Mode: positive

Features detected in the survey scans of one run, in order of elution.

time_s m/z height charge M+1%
584 1185.012 1.5e1 - -
585 943.619 5.5e1 - -
585 953.415 5.1e1 - -
585 953.017 4.3e1 - -
585 944.222 3.5e1 - -
585 954.194 2.7e1 - -
585 946.807 2.4e1 - -
585 1183.031 2.4e1 - -
585 1183.776 1.7e1 - -
586 1179.523 6.3e1 - -
586 1191.284 5.4e1 2 88
586 943.422 3.8e1 - -
586 241.879 1.6e1 - -
586 943.827 4.5e1 - -
586 1180.014 2.7e1 - -
586 952.810 2.5e1 - -
586 333.186 1.7e1 - -
587 100.514 2.0e1 - -
587 954.408 1.6e1 - -
587 944.630 2.6e1 - -
587 953.807 2.4e1 - -
588 947.824 2.8e1 - -
588 141.960 4.5e1 - -
588 143.960 1.5e1 - -
589 1180.532 1.5e1 - -
589 1179.029 3.2e1 - -
590 1191.536 3.3e1 - -
590 950.015 1.4e1 - -
590 130.970 3.8e1 - -
592 1191.252 2.0e1 - -
592 182.980 1.8e1 - -
592 111.985 2.1e1 - -
593 183.077 5.3e1 - -
593 141.963 4.6e1 - -
593 110.022 2.9e1 - -
594 186.954 3.6e1 - -
594 169.979 1.4e1 - -
595 115.968 3.1e1 - -
596 158.002 1.4e1 - -
598 387.168 2.5e1 - -
598 159.962 1.5e1 - -
599 130.970 3.9e1 - -
600 141.957 3.6e1 - -
600 169.975 1.3e1 - -
600 143.963 2.0e1 - -
602 140.997 1.3e1 - -
603 111.524 2.3e1 - -
604 446.225 4.7e1 - -
604 437.161 2.9e1 - -
604 100.511 2.5e1 - -
604 169.972 1.5e1 - -
605 461.238 3.5e1 - -
605 447.229 2.4e1 - -
605 115.967 1.5e1 - -
605 112.515 1.3e1 - -
606 111.984 1.8e1 - -
607 139.990 2.6e1 - -
607 141.960 4.1e1 - -
608 111.526 1.5e1 - -
609 154.984 1.6e1 - -
609 143.960 1.4e1 - -
610 115.971 2.0e1 - -
610 338.224 3.0e1 - -
611 346.274 3.9e1 - -
611 115.965 1.8e1 - -
612 169.975 1.3e1 - -
614 169.980 1.3e1 - -
614 130.968 2.9e1 - -
615 346.280 7.1e1 - -
615 381.244 5.9e1 - -
615 169.972 1.6e1 - -
615 191.176 2.3e1 - -
616 1032.429 3.0e1 - -
616 360.293 7.7e1 - -
616 568.191 3.2e1 - -
616 135.117 2.9e1 - -
616 277.203 1.3e1 - -
617 243.203 5.0e1 - -
617 128.954 2.9e1 - -
617 135.123 2.4e1 - -
617 229.138 2.3e1 - -
617 182.978 1.6e1 - -
617 781.221 1.6e1 - -
617 286.107 1.4e1 - -
617 1043.914 5.9e1 1 64
617 733.237 5.6e1 - -
617 1042.417 5.3e1 - -
617 1370.634 4.7e1 - -
617 571.201 4.6e1 - -
617 366.625 4.4e1 - -
617 1377.600 4.3e1 - -
617 1406.531 3.5e1 1 71
617 703.296 2.6e1 - -
617 1354.633 2.1e1 - -
617 674.251 1.6e1 - -
618 1043.436 6.7e1 1 91
618 678.322 4.1e1 - -
618 1042.940 2.7e1 - -
618 728.219 2.7e1 - -
618 593.206 2.5e1 - -
